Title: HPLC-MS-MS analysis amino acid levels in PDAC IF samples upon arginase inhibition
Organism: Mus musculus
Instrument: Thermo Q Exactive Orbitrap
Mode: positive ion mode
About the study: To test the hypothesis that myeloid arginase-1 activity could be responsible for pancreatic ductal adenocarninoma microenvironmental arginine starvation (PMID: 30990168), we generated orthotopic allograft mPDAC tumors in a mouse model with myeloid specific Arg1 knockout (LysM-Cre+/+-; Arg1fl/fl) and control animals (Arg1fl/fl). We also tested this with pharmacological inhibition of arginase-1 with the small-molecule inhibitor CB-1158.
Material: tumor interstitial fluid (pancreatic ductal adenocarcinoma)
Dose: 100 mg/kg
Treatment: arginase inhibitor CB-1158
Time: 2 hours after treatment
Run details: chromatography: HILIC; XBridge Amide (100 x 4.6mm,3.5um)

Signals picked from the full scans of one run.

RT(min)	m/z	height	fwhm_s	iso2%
7.38	170.117	7.6e4	8	-
7.38	237.086	7.0e4	14	-
7.38	297.107	5.5e4	7	-
7.40	91.107	2.4e5	21	-
7.40	210.266	1.1e5	17	-
7.40	300.095	1.1e5	17	-
7.40	293.078	7.4e4	17	-
7.40	154.215	7.4e4	21	-
7.40	262.136	6.5e4	17	-
7.40	257.015	6.0e4	8	-
7.40	349.186	5.7e4	7	-
7.40	215.138	4.8e4	17	-
7.40	148.042	4.5e4	9	-
7.43	199.056	7.2e5	11	-
7.43	183.083	6.3e5	13	-
7.43	192.039	5.0e5	11	-
7.43	176.065	3.9e5	14	-
7.43	215.030	2.1e5	13	-
7.43	208.013	1.8e5	9	-
7.43	188.175	1.4e5	17	-
7.43	159.149	7.2e4	10	-
7.43	92.113	5.7e4	7	-
7.45	214.948	3.7e5	9	-
7.45	260.053	3.4e5	11	-
7.45	473.263	3.3e5	9	-
7.45	138.105	2.3e5	16	-
7.45	198.974	2.1e5	11	-
7.45	155.010	2.0e5	9	-
7.45	192.101	1.9e5	7	-
7.45	230.922	1.6e5	10	-
7.45	182.026	1.4e5	16	-
7.45	190.155	1.3e5	11	-
7.45	303.202	1.1e5	6	-
7.45	106.950	9.5e4	14	-
7.45	222.096	9.0e4	14	-
7.45	185.092	8.1e4	21	-
7.45	116.891	7.4e4	38	-
7.45	158.996	7.4e4	34	-
7.45	99.092	7.4e4	9	-
7.45	109.076	6.7e4	21	-
7.45	165.135	6.4e4	19	-
7.45	176.992	5.9e4	7	-
7.45	75.056	5.7e4	33	-
7.45	84.057	5.7e4	10	-
7.45	123.941	5.4e4	18	-
7.45	227.069	4.2e4	16	-
7.45	166.054	3.5e4	9	-
7.48	115.086	4.5e5	24	-
7.48	81.988	2.1e5	42	-
7.48	204.086	1.5e5	11	-
7.48	122.924	1.2e5	17	-
7.48	341.066	6.9e4	20	-
7.48	246.095	5.7e4	14	-
7.48	262.068	5.5e4	6	-
7.50	257.233	7.6e5	23	-
7.50	158.117	5.8e5	9	-
7.50	284.098	4.5e5	10	-
7.50	227.222	3.3e5	30	-
7.50	216.170	2.1e5	7	-
7.50	183.158	1.8e5	11	-
7.50	112.112	1.8e5	28	-
7.50	322.054	1.6e5	10	-
7.50	224.112	1.2e5	13	-
7.50	392.149	1.1e5	7	-
7.50	204.220	8.9e4	27	-
7.50	154.065	8.8e4	7	-
7.50	306.080	8.1e4	7	-
7.50	82.026	7.4e4	17	-
7.50	252.972	7.4e4	23	-
7.50	169.133	5.8e4	23	-
7.50	183.024	5.7e4	42	-
7.50	121.100	5.5e4	13	-
7.50	180.987	5.4e4	17	-
7.50	186.076	4.2e4	10	-
7.52	157.071	6.4e5	10	-
7.52	209.996	5.1e5	10	-
7.52	194.022	4.3e5	10	-
7.52	114.893	3.5e5	40	-
7.52	183.061	3.5e5	27	-
7.52	98.919	2.8e5	43	-
7.52	255.184	2.7e5	7	-
7.52	118.078	2.6e5	10	-
7.52	260.044	2.5e5	23	-
7.52	184.045	1.9e5	27	-
7.52	82.945	1.8e5	35	-
7.52	295.066	1.7e5	9	-
7.52	219.097	1.5e5	9	-
7.52	157.064	1.5e5	10	-
7.52	398.163	1.5e5	10	-
7.52	289.942	1.4e5	7	-
7.52	276.022	1.4e5	11	-
7.52	298.012	1.3e5	6	-
7.52	273.968	1.3e5	9	-
7.52	171.113	1.1e5	9	-
7.52	151.055	9.9e4	10	-
7.52	60.057	9.6e4	10	-
7.52	206.027	9.5e4	21	-
7.52	127.123	8.0e4	41	-
7.52	108.060	6.5e4	7	-
7.55	199.039	6.5e5	28	-
7.55	162.076	6.5e5	9	-
7.55	155.075	5.8e5	10	-
7.55	202.154	5.3e5	7	-
7.55	177.137	4.9e5	9	-
7.55	231.983	4.6e5	10	-
7.55	320.301	4.3e5	7	-
7.55	245.149	2.9e5	21	-
7.55	157.078	2.8e5	10	-
7.55	263.244	2.2e5	6	-
7.55	254.040	1.9e5	10	-
7.55	317.048	1.8e5	9	-
7.55	185.021	1.7e5	23	-
7.55	225.970	1.7e5	9	-
7.55	151.058	1.6e5	10	-
7.55	107.065	1.6e5	10	-
7.55	291.995	1.6e5	9	-
7.55	242.052	1.6e5	29	-
7.55	139.018	1.4e5	19	-
7.55	240.065	1.4e5	33	-
7.55	191.150	1.0e5	6	-
7.55	238.062	1.0e5	7	-
7.55	218.008	9.9e4	7	-
7.55	285.981	8.3e4	9	-
7.55	120.103	7.9e4	31	-
7.55	300.120	7.2e4	9	-
7.55	311.034	7.1e4	6	-
7.55	110.060	6.7e4	21	-
7.57	237.978	5.6e5	21	-
7.57	202.969	4.5e5	17	-
7.57	78.956	3.0e5	19	-
7.57	278.955	2.8e5	17	-
7.57	186.995	2.7e5	19	-
7.57	196.952	2.5e5	21	-
7.57	222.071	2.3e5	9	-
7.57	206.077	2.3e5	33	-
7.57	362.311	1.8e5	6	-
7.57	200.996	1.7e5	40	-
7.57	332.301	1.5e5	7	-
7.57	122.964	1.4e5	20	-
7.57	238.045	1.4e5	10	-
7.57	298.057	1.3e5	7	-
7.57	258.169	1.3e5	14	-
7.57	364.244	1.2e5	6	-
7.57	182.057	1.1e5	6	-
7.57	314.060	1.1e5	9	-
7.57	129.066	1.1e5	24	-
7.57	90.977	1.0e5	16	-
7.57	270.982	1.0e5	14	-
7.57	144.927	9.8e4	17	-
7.57	63.017	9.7e4	9	-
7.57	259.060	9.1e4	17	-
7.57	313.986	8.7e4	7	-
7.57	314.030	8.2e4	6	-
7.57	373.998	8.1e4	7	-
7.57	358.024	7.9e4	6	-
7.57	239.976	7.7e4	11	-
7.57	80.993	7.3e4	42	-
7.57	208.162	7.1e4	28	-
7.57	272.013	7.1e4	6	-
7.57	220.941	6.7e4	13	-
7.57	278.065	5.5e4	9	-
7.57	89.070	5.3e4	9	-
7.59	218.943	4.6e5	17	-
7.59	138.938	2.9e5	20	-
7.59	146.018	2.8e5	20	-
7.59	216.054	2.5e5	10	-
7.59	240.109	2.5e5	11	-
7.59	199.999	2.3e5	33	-
7.59	94.930	2.1e5	17	-
7.59	262.981	1.7e5	16	-
7.59	160.901	1.4e5	16	-
7.59	294.929	1.4e5	20	-
7.59	244.111	1.3e5	11	-
7.59	166.107	1.2e5	14	-
7.59	276.074	9.6e4	10	-
7.59	192.024	8.0e4	10	-
7.59	94.062	7.6e4	48	-
7.59	297.990	7.5e4	17	-
7.59	124.024	7.3e4	21	-
7.59	339.016	7.3e4	6	-
7.59	184.062	5.4e4	13	-
7.62	104.093	1.5e5	11	-
7.64	222.183	1.8e5	10	-
7.64	118.076	1.2e5	10	-
7.64	152.070	8.8e4	33	-
7.64	200.004	4.6e4	10	-
7.67	247.201	4.6e5	9	-
7.67	321.201	4.1e5	10	-
7.67	324.081	1.7e5	9	-
7.67	207.998	1.2e5	7	-
7.67	277.104	5.1e4	17	-
7.69	148.114	5.2e5	18	-
7.69	252.046	4.7e5	7	-
7.69	183.005	3.1e5	10	-
7.69	174.014	2.3e5	7	-
7.69	167.031	2.2e5	9	-
7.69	205.961	2.0e5	7	-
7.69	308.107	1.3e5	9	-
7.69	328.031	7.9e4	6	-
7.71	199.001	4.8e5	27	-
7.71	189.987	4.0e5	7	-
7.71	236.072	3.7e5	7	-
7.71	205.121	3.7e5	8	-
7.71	189.086	2.7e5	8	-
7.71	225.071	2.5e5	29	-
7.71	268.020	2.5e5	7	-
7.71	193.998	2.2e5	7	-
7.71	85.027	1.7e5	7	-
7.71	218.033	1.7e5	13	-
7.71	147.044	1.6e5	7	-
7.71	407.237	1.6e5	6	-
7.71	290.076	1.5e5	7	-
7.71	147.117	1.4e5	24	-
7.71	269.044	1.1e5	6	-
7.71	270.202	9.1e4	7	-
7.71	98.975	8.8e4	26	-
7.71	124.087	8.8e4	6	-
7.71	343.117	7.3e4	7	-
7.71	88.112	5.4e4	38	-
7.74	130.067	8.3e5	10	-
7.74	178.024	6.8e5	8	-
7.74	162.050	4.8e5	8	-
7.74	184.038	4.0e5	8	-
7.74	127.076	3.2e5	10	-
7.74	123.044	3.1e5	10	-
7.74	168.064	2.9e5	8	-
7.74	194.112	2.4e5	10	-
7.74	119.049	1.9e5	8	-
7.74	144.096	1.5e5	8	-
7.74	200.012	1.0e5	8	-
7.74	76.088	1.0e5	11	-
7.74	104.603	1.0e5	8	-
7.74	302.090	1.0e5	7	-
7.74	183.078	9.1e4	6	-
7.74	190.101	9.1e4	7	-
7.76	169.986	9.1e5	7	-
7.76	104.147	6.1e5	16	-
7.76	165.974	3.4e5	17	-
7.76	310.974	2.4e5	6	-
7.76	295.000	2.1e5	6	-
7.76	173.081	1.6e5	11	-
7.76	227.043	1.3e5	7	-
7.76	233.134	1.3e5	10	-
7.76	60.081	1.0e5	13	-
7.76	172.152	7.5e4	10	-
7.76	84.057	6.7e4	13	-
7.78	307.095	6.6e5	6	-
7.78	104.119	6.4e5	7	-
7.78	104.093	5.9e5	6	-
7.78	103.614	3.5e5	6	-
7.78	104.603	3.4e5	6	-
7.78	435.988	2.5e5	6	-
7.78	265.016	2.4e5	16	-
7.78	61.029	2.2e5	80	-
7.78	165.126	2.2e5	10	-
7.78	332.221	1.7e5	6	-
7.78	451.962	1.3e5	6	-
7.78	411.117	1.2e5	6	-
7.78	244.201	1.1e5	10	-
7.78	287.048	8.7e4	16	-
7.78	96.064	4.7e4	14	-
7.81	493.129	8.4e5	7	-
7.81	246.022	7.5e5	16	-
7.81	126.037	6.7e5	11	-
7.81	330.009	5.9e5	13	-
7.81	149.999	3.6e5	19	-
7.81	88.076	2.9e5	158	-
7.81	104.136	1.6e5	14	-
7.81	204.995	1.6e5	16	-
7.81	499.143	1.5e5	6	-
7.81	245.096	1.4e5	7	-
7.81	251.110	1.2e5	9	-
7.81	368.115	1.1e5	6	-
7.81	171.076	9.4e4	9	-
7.83	168.043	4.8e5	11	-
7.83	125.970	3.9e5	14	-
7.83	198.087	2.6e5	10	-
7.83	104.069	2.6e5	13	-
7.83	125.365	2.3e5	13	-
7.83	80.963	1.4e5	6	-
7.83	399.035	1.4e5	14	-
7.83	124.087	1.3e5	10	-
7.86	126.029	6.1e5	14	-
7.86	104.146	5.1e5	17	-
7.86	126.060	3.1e5	13	-
7.86	395.024	1.9e5	11	-
7.86	103.613	1.2e5	26	-
7.86	119.016	8.6e4	7	-
7.86	66.034	5.2e4	30	-
7.88	270.009	3.1e5	11	-
7.88	306.048	1.7e5	10	-
7.88	332.516	1.4e5	10	-
7.88	184.075	1.2e5	11	-
7.88	230.044	1.2e5	14	-
7.88	288.983	1.0e5	16	-
7.88	110.007	8.7e4	7	-
7.88	471.352	7.4e4	9	-
7.88	164.977	7.4e4	19	-
7.88	188.070	6.0e4	21	-
7.90	185.059	2.7e5	11	-
7.90	144.048	2.3e5	7	-
7.90	252.034	2.3e5	10	-
7.90	295.128	1.9e5	8	-
7.90	144.045	1.9e5	16	-
7.90	447.346	1.8e5	11	-
7.90	257.116	1.6e5	8	-
7.90	119.016	1.3e5	7	-
7.90	258.075	1.2e5	7	-
7.90	255.028	9.4e4	7	-
7.90	275.014	7.9e4	16	-
7.90	457.531	7.9e4	7	-
7.90	62.758	7.8e4	8	-
7.90	112.050	7.2e4	13	-
7.90	89.071	5.9e4	18	-
7.90	256.175	5.5e4	40	-
7.93	133.061	5.0e5	10	-
7.93	136.062	3.6e5	120	-
7.93	126.683	3.2e5	14	-
7.93	400.028	2.5e5	16	-
7.93	288.992	2.1e5	10	-
7.93	115.050	1.8e5	7	-
7.93	64.969	1.4e5	10	-
7.93	186.054	1.2e5	11	-
7.93	264.133	1.0e5	11	-
7.95	126.038	7.0e5	11	-
7.95	273.018	6.0e5	19	-
7.95	165.976	4.2e5	16	-
7.95	126.032	3.0e5	13	-
7.95	147.076	1.2e5	11	-
7.95	334.139	8.4e4	7	-
7.97	189.030	5.2e5	20	-
7.97	261.144	5.0e5	10	-
7.97	126.004	4.6e5	11	-
7.97	497.127	4.0e5	9	-
7.97	164.981	1.9e5	19	-
7.97	126.054	1.8e5	61	-
7.97	295.000	1.4e5	9	-
7.97	493.109	1.2e5	6	-
7.97	366.098	1.1e5	6	-
7.97	126.041	9.9e4	9	-
7.97	249.094	9.5e4	6	-
7.97	326.948	4.9e4	9	-
8.00	121.087	8.9e5	11	16
8.00	169.985	6.5e5	9	-
8.00	201.933	6.4e5	10	-
8.00	157.097	4.6e5	13	-
8.00	388.081	2.7e5	9	-
8.00	163.111	2.5e5	10	-
8.00	394.094	2.2e5	6	-
8.00	310.974	2.1e5	9	-
8.00	84.081	1.7e5	22	-
8.00	404.055	1.7e5	6	-
8.00	420.014	1.2e5	6	-
8.00	255.100	1.2e5	6	-
8.00	211.012	1.2e5	7	-
8.00	214.038	9.8e4	9	-
8.00	392.147	9.2e4	7	-
8.00	206.077	8.6e4	30	-
8.00	186.112	6.7e4	20	-
8.00	84.044	6.4e4	33	-
8.00	187.958	4.6e4	7	-
8.02	176.008	3.7e5	9	-
8.02	182.022	3.3e5	6	-
8.02	160.034	2.9e5	7	-
8.02	166.048	1.8e5	7	-
8.02	255.065	1.7e5	9	-
8.02	231.133	1.3e5	7	-
8.02	261.079	1.2e5	11	-
8.02	138.938	9.3e4	6	-
8.02	237.147	8.3e4	6	-
8.02	203.931	7.1e4	7	-
8.02	89.071	6.3e4	26	-
8.02	240.065	5.8e4	27	-
8.02	274.059	5.7e4	15	-
8.05	116.066	8.2e5	13	-
8.05	116.077	2.7e5	10	-
8.05	116.118	1.9e5	9	-
8.05	127.050	1.2e5	7	-
8.05	171.076	7.8e4	10	-
8.05	164.074	7.0e4	13	-
8.07	355.109	3.9e5	10	-
8.07	204.134	2.8e5	16	-
8.07	285.013	2.7e5	9	-
8.07	122.092	2.2e5	7	-
8.07	145.099	1.2e5	9	-
8.07	223.273	1.1e5	22	-
8.07	74.072	9.3e4	11	-
8.07	143.118	9.1e4	20	-
8.07	130.159	8.8e4	26	-
8.07	109.076	8.7e4	14	-
8.07	332.955	7.7e4	6	-
8.07	348.929	7.2e4	7	-
8.07	112.089	7.1e4	10	-
8.07	344.031	6.8e4	9	-
8.07	292.102	5.6e4	7	-
8.07	126.091	5.5e4	20	-
8.07	242.052	5.3e4	9	-
8.07	173.021	4.4e4	6	-
8.07	152.070	4.3e4	17	-
8.07	141.138	3.7e4	19	-
